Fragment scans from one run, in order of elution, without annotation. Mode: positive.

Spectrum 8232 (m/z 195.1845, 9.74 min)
45.0314 100
107.0468 100
152.1300 100

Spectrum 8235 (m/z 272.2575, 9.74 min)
57.0697 100
86.0556 50
167.9994 50
218.9105 50
254.2370 50

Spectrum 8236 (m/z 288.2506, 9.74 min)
46.0632 50
61.0300 50
217.1488 100

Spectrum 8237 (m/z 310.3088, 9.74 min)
59.0527 100
98.9829 100
101.0558 100
109.0963 100
168.9533 100
176.9884 100

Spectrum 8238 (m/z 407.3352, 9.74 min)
262.9001 100

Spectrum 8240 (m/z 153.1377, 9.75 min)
96.0646 100
108.0406 100
109.0728 100
110.0893 100
124.0951 100
153.1404 100

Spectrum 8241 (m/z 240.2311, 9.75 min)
45.0352 100
46.0651 100
59.0483 100

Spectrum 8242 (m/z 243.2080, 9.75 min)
55.0528 50
111.0660 50
128.0697 100
163.1428 50
198.0688 50

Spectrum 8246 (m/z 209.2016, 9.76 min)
209.1928 100
209.2071 100

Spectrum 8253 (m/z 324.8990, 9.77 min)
46.0632 33
47.0701 33
97.0284 100
191.0501 33
206.0564 33
223.1031 33
223.8931 67
224.2212 33
225.8485 67
226.0344 100
226.2373 67
227.0454 33
237.1798 33
306.9010 33

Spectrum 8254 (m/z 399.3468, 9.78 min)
56.0488 6
61.0091 3
69.0357 2
74.0254 2
74.0616 2
97.0284 41
102.0527 31
136.0608 72
145.0357 4
163.0370 3
250.0911 100
296.3004 2
298.1003 6

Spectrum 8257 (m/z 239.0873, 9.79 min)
45.0323 100
81.0707 100
89.0600 100
133.0630 52
148.0327 52
221.1865 52

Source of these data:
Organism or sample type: Homo sapiens
Instrument: ABI Sciex 6600 TripleTOF
Study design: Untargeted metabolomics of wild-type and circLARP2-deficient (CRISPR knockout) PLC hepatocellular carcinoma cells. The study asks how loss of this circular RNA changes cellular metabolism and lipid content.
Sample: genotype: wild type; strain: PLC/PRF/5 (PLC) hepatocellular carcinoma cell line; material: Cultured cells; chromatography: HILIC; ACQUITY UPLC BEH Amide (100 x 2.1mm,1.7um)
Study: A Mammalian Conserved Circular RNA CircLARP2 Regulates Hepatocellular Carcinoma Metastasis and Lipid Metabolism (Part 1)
